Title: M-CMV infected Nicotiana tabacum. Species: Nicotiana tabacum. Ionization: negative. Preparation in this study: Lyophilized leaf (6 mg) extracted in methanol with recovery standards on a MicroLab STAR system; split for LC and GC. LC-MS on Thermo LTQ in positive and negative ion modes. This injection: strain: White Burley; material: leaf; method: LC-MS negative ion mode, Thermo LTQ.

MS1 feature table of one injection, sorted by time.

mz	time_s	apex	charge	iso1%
190.9	34	7.8e5	1	6
382.7	34	1.7e4	1	15
173.1	34	2.6e4	-	-
292.7	36	2.6e4	-	-
392.9	36	7.2e3	-	-
357.1	36	6.8e3	-	-
132.9	36	9.4e6	1	3
194.8	36	5.6e5	1	7
266.8	36	4.2e5	1	10
230.9	36	2.1e5	1	6
115.1	36	9.3e4	-	-
275.0	36	7.0e4	1	9
117.1	36	6.4e4	1	6
103.1	36	5.2e4	-	-
145.0	36	3.3e4	-	-
274.1	36	2.0e4	-	-
306.9	36	8.0e3	-	-
351.1	36	6.0e3	-	-
266.1	37	6.3e4	-	-
288.9	37	4.2e4	-	-
146.0	37	2.3e5	1	17
95.1	37	5.6e4	-	-
347.0	37	1.4e4	1	35
493.8	37	1.2e4	1	26
480.9	37	1.1e4	-	-
480.0	37	9.2e3	-	-
423.0	37	7.9e3	-	-
444.9	37	7.3e3	-	-
422.0	37	6.8e3	-	-
96.9	37	5.6e5	1	3
135.0	37	4.0e5	1	10
98.9	37	1.8e5	1	2
209.0	37	1.4e5	-	-
105.0	37	1.0e5	-	-
173.0	37	4.0e4	1	13
252.9	37	3.2e4	-	-
171.0	37	2.2e4	-	-
81.0	37	2.1e4	-	-
268.9	37	1.8e4	-	-
193.1	37	1.7e4	-	-
233.0	37	1.7e4	-	-
270.8	37	1.3e4	-	-
201.0	37	1.2e4	-	-
129.1	37	1.2e4	-	-
206.9	37	1.2e4	-	-
228.9	37	1.1e4	-	-
360.1	37	1.1e4	-	-
172.1	37	8.6e3	-	-
382.9	37	8.4e3	-	-
304.1	37	7.5e3	-	-
291.0	37	7.2e3	-	-
328.9	37	7.1e3	-	-
305.0	37	6.8e3	-	-
302.9	37	6.4e3	-	-
317.0	37	6.2e3	-	-
151.0	37	6.0e3	-	-
254.0	38	1.5e4	-	-
175.0	38	1.4e4	-	-
167.0	38	1.4e4	-	-
198.0	38	1.2e4	-	-
308.9	38	9.6e3	-	-
247.0	38	8.9e3	-	-
211.0	38	8.5e3	-	-
436.1	38	7.7e3	-	-
109.0	38	7.4e3	-	-
542.7	38	7.3e3	1	57
219.9	38	7.3e3	-	-
694.8	38	6.6e3	-	-
277.0	38	6.5e3	-	-
547.9	38	6.4e3	-	-
530.9	38	6.1e3	-	-
235.0	38	1.6e4	-	-
137.9	38	1.6e4	-	-
236.9	38	1.3e4	-	-
623.6	38	8.2e3	-	-
120.0	38	7.8e3	-	-
239.0	38	7.5e3	-	-
334.8	38	7.1e3	-	-
292.0	38	7.0e3	-	-
234.2	38	6.7e3	-	-
309.9	38	6.5e3	-	-
701.6	38	6.4e3	-	-
125.0	39	1.8e5	1	6
210.1	39	1.9e4	-	-
108.0	39	1.8e4	-	-
236.0	39	1.8e4	-	-
336.8	39	1.2e4	-	-
437.7	39	1.1e4	-	-
298.8	39	1.0e4	-	-
337.9	39	9.2e3	-	-
221.0	39	7.9e3	-	-
439.7	39	7.3e3	-	-
438.7	39	7.2e3	-	-
612.1	39	7.1e3	-	-
641.9	39	7.1e3	-	-
538.7	39	7.1e3	-	-
440.8	39	6.3e3	-	-
340.0	39	6.0e3	-	-
476.0	39	6.0e3	-	-
162.9	39	3.9e5	1	7
161.9	39	2.2e5	-	-
262.8	39	8.3e4	-	-
263.8	39	7.4e4	1	20
261.8	39	6.3e4	-	-
364.8	39	3.5e4	-	-
131.0	39	3.4e4	-	-
362.8	39	3.3e4	-	-
363.8	39	3.3e4	-	-
465.7	39	3.3e4	1	22
361.8	39	2.8e4	-	-
464.7	39	2.7e4	-	-
463.7	39	1.8e4	-	-
502.8	39	1.7e4	1	33
566.7	39	1.6e4	1	43
603.8	39	1.6e4	1	46
467.8	39	1.4e4	1	28
400.7	39	1.4e4	-	-
666.7	39	1.2e4	-	-
399.8	39	1.1e4	-	-
667.7	39	1.1e4	-	-
367.0	39	9.9e3	1	30
462.6	39	9.6e3	-	-
504.8	39	9.1e3	-	-
401.8	39	9.1e3	-	-
605.8	39	8.6e3	-	-
568.6	39	8.4e3	-	-
130.0	39	8.2e3	-	-
671.1	39	8.0e3	-	-
301.0	39	7.8e3	-	-
735.7	39	6.9e3	-	-
564.8	39	6.8e3	-	-
706.8	39	6.4e3	1	68
461.4	39	6.2e3	-	-
642.9	39	6.2e3	-	-
769.6	39	6.1e3	-	-
320.0	39	6.0e3	-	-
123.9	39	7.2e5	-	-
260.8	39	4.7e4	-	-
360.8	39	1.9e4	-	-
398.7	39	1.5e4	-	-
246.0	39	9.4e3	-	-
244.9	39	9.3e3	-	-
705.8	39	8.3e3	-	-
299.9	39	8.3e3	-	-
869.8	39	7.1e3	1	54
145.1	40	3.9e4	-	-
286.9	40	3.4e4	1	31
323.9	40	1.2e4	-	-
385.9	40	1.2e4	-	-
387.0	40	1.1e4	-	-
485.8	40	9.0e3	-	-
486.9	40	8.2e3	-	-
487.9	40	7.0e3	-	-
873.8	40	6.1e3	-	-
747.6	40	5.9e3	-	-
249.1	40	1.5e5	1	9
268.0	40	2.6e4	-	-
248.2	40	2.2e4	-	-
449.0	40	1.5e4	1	35
510.9	40	1.5e4	1	42
510.0	40	1.1e4	-	-
118.2	40	1.1e4	-	-
370.0	40	9.2e3	-	-
472.9	40	7.0e3	-	-
697.3	40	6.6e3	-	-
610.7	40	6.4e3	-	-
186.1	41	8.4e5	1	8
185.3	41	2.4e5	-	-
373.1	41	1.8e5	1	19
411.1	41	8.5e4	1	21
372.2	41	6.0e4	-	-
285.9	41	5.0e4	-	-
410.1	41	4.1e4	-	-
184.3	41	3.4e4	-	-
232.1	41	3.2e4	-	-
105.0	41	3.2e4	1	8
222.2	41	3.1e4	-	-
168.2	41	1.7e4	-	-
636.1	41	1.5e4	1	30
433.0	41	1.5e4	-	-
598.1	41	1.2e4	-	-
104.0	41	1.1e4	-	-
434.0	41	9.5e3	-	-
148.2	41	8.2e3	-	-
102.1	41	7.3e3	-	-
307.9	41	7.1e3	-	-
183.2	41	7.1e3	-	-
409.0	41	6.9e3	-	-
349.1	41	6.8e3	-	-
597.2	41	6.1e3	-	-
366.0	41	5.7e4	-	-
123.1	41	3.7e4	-	-
167.1	41	2.6e4	-	-
404.0	41	2.4e4	-	-
395.2	41	2.0e4	-	-
224.1	41	2.0e4	-	-
371.2	41	1.5e4	-	-
122.2	41	1.2e4	-	-
230.0	41	1.1e4	-	-
166.1	41	1.0e4	-	-
377.9	41	9.1e3	-	-
396.1	41	9.1e3	-	-
341.1	41	8.6e3	-	-
435.0	41	8.0e3	1	26
218.9	41	7.9e3	-	-
83.0	41	7.8e3	-	-
231.0	41	7.7e3	-	-
394.3	41	7.1e3	-	-
144.2	41	7.0e3	-	-
217.0	41	5.9e3	-	-
179.1	41	2.6e5	1	7
133.0	41	1.6e5	-	-
365.3	41	1.4e4	-	-
226.0	41	1.4e4	-	-
194.9	41	1.4e4	-	-
151.1	41	1.4e4	-	-
88.1	41	1.1e4	-	-
388.0	41	1.1e4	-	-
215.1	41	8.5e3	-	-
426.0	41	7.3e3	-	-
143.1	41	6.7e3	-	-
397.1	41	6.6e3	-	-
333.1	41	6.1e3	-	-
225.1	42	1.2e4	-	-
121.0	42	1.1e4	-	-
87.0	42	3.1e4	-	-
242.1	42	2.6e4	1	13
208.0	42	1.5e4	-	-
278.9	42	1.2e4	-	-
164.0	42	1.0e4	-	-
175.0	43	1.3e4	-	-
128.1	43	6.7e3	-	-
149.1	43	2.0e4	-	-
134.1	43	1.1e4	-	-
103.1	43	8.7e3	-	-
201.0	43	7.2e3	-	-
160.9	44	1.4e5	-	-
135.0	44	6.2e4	-	-
91.0	44	4.7e4	-	-
153.0	44	7.8e3	-	-
360.6	44	7.1e3	1	28
354.2	44	6.5e3	-	-
256.7	44	6.1e3	-	-
355.1	44	1.4e4	1	25
101.0	44	1.1e4	-	-
194.3	44	6.1e3	-	-
259.0	45	1.1e4	-	-
260.2	45	8.2e3	-	-
114.1	45	7.3e3	-	-
200.8	45	6.3e3	-	-
415.2	45	5.7e4	1	24
453.2	45	1.5e4	1	25
157.0	45	1.0e4	-	-
437.2	45	7.7e3	1	38
253.1	46	3.5e4	-	-
119.0	46	1.8e4	-	-
341.1	49	4.5e4	1	18
363.0	49	6.3e3	1	22
116.1	52	1.5e4	-	-
174.0	53	6.1e3	-	-
329.1	57	5.9e3	1	22
222.6	60	2.6e4	-	-
151.0	64	4.8e5	1	7
208.9	64	2.4e4	1	21
343.0	64	1.4e4	1	26
268.8	64	7.1e3	-	-
312.6	64	6.2e3	1	14
218.0	71	1.1e5	1	11
246.9	71	3.7e4	1	12
309.1	71	1.3e4	1	21
168.0	72	5.3e4	1	9
180.0	72	1.0e4	-	-
187.1	74	6.6e3	-	-
242.0	75	6.0e3	1	18
244.0	76	1.6e4	1	13
297.1	77	8.7e3	1	14
130.0	80	1.3e4	-	-
328.8	80	1.3e4	1	20
315.1	82	3.7e4	1	14
243.0	82	1.7e5	1	10
133.0	83	8.1e5	1	6
306.0	83	2.5e4	1	30
377.0	83	1.5e4	1	13
279.1	83	1.1e4	-	-
281.2	83	6.0e3	1	13
191.0	83	1.1e4	-	-
130.1	84	2.1e4	-	-
341.1	85	8.1e3	1	17
218.1	86	8.0e4	1	11
122.7	86	2.2e4	-	-
237.0	86	1.7e4	1	11
242.9	87	4.9e4	1	11
346.1	87	1.8e4	1	14
352.9	89	1.1e4	1	18
515.2	92	8.0e3	1	20
285.2	94	9.7e3	1	17
385.1	95	3.5e4	1	16
138.0	95	1.1e4	-	-
282.0	95	4.6e4	-	-
122.2	95	6.7e3	-	-
299.1	96	1.6e4	1	11
134.0	96	2.2e5	1	9
196.9	96	2.0e4	1	11
260.9	97	7.9e3	-	-
293.1	100	8.7e3	1	17
352.6	100	6.1e3	1	37
309.0	101	1.1e4	1	21
352.9	101	7.9e3	1	29
430.2	101	6.2e3	1	26
251.0	102	9.9e3	1	14
330.1	103	6.6e3	1	23
354.9	104	1.0e4	1	20
263.1	108	6.1e3	1	24
251.1	108	2.6e4	1	11
307.1	108	7.2e3	1	15
355.0	113	2.2e4	1	21
172.1	115	1.9e5	1	11
171.1	115	8.9e4	-	-
170.1	115	5.8e4	-	-
169.1	116	1.4e4	-	-
164.0	117	1.2e5	-	-
337.1	117	3.0e4	1	20
132.2	126	7.4e3	-	-
367.1	129	3.9e4	1	18
208.1	130	1.6e6	1	13
417.2	130	2.4e5	1	27
207.1	130	1.1e5	-	-
416.4	130	7.6e4	-	-
626.9	130	2.0e4	1	31
624.6	130	1.8e4	-	-
254.0	130	1.6e4	-	-
439.3	130	1.1e4	1	36
648.5	130	1.0e4	1	60
664.4	130	8.4e3	1	40
415.3	130	7.8e3	-	-
206.2	131	7.5e3	-	-
203.1	131	3.3e4	1	15
368.0	137	4.2e4	1	17
526.0	142	2.1e4	1	23
367.9	144	8.5e4	1	16
350.1	144	1.2e4	1	18
367.4	144	8.3e3	-	-
299.1	145	1.0e4	1	17
337.1	146	1.9e4	1	20
421.1	148	7.2e3	1	29
515.0	149	6.0e3	1	20
351.2	150	1.7e4	-	-
191.0	152	1.0e4	1	18
367.1	154	1.3e4	1	22
126.1	154	3.1e4	1	14
467.3	154	1.3e4	1	21
125.1	155	6.4e3	-	-
319.0	161	3.8e4	1	17
261.1	163	9.2e3	1	16
171.1	170	9.5e3	-	-
472.8	172	6.0e3	1	24
387.0	174	8.8e3	1	22
686.4	175	6.6e4	1	33
198.1	176	2.0e6	1	11
397.0	176	1.4e5	1	29
398.9	176	1.0e5	1	22
419.2	176	1.2e4	1	28
92.3	176	1.2e4	-	-
259.7	176	1.1e4	-	-
282.0	176	9.2e3	-	-
243.8	176	9.0e3	1	24
421.1	176	9.0e3	1	24
636.3	176	8.4e3	1	21
620.2	176	8.0e3	-	-
618.2	176	7.5e3	1	60
821.1	176	6.6e3	-	-
621.3	176	6.3e3	1	51
634.2	176	6.2e3	1	27
269.1	177	1.9e4	1	26
467.9	177	1.5e4	1	20
702.3	178	1.4e5	1	38
681.2	179	1.9e4	1	30
716.2	182	1.8e4	1	36
686.3	182	6.4e3	1	32
188.9	183	3.3e4	1	13
255.1	183	1.9e4	-	-
190.9	183	1.8e4	1	13
684.4	185	1.1e4	1	58
716.3	185	1.8e4	1	39
686.4	186	3.4e4	1	36
385.2	186	1.4e4	1	24
702.3	186	6.9e4	1	39
387.2	188	2.5e4	1	22
431.0	188	1.8e4	1	19
242.0	190	4.9e5	-	-
244.0	190	4.3e5	1	11
486.8	190	4.2e4	1	28
488.8	190	2.6e4	1	14
484.7	190	2.2e4	-	-
684.3	190	7.4e3	1	32
509.0	190	7.3e3	1	19
486.1	191	1.4e4	-	-
716.3	191	1.1e4	1	48
779.8	191	8.2e3	1	27
777.8	191	6.4e3	1	44
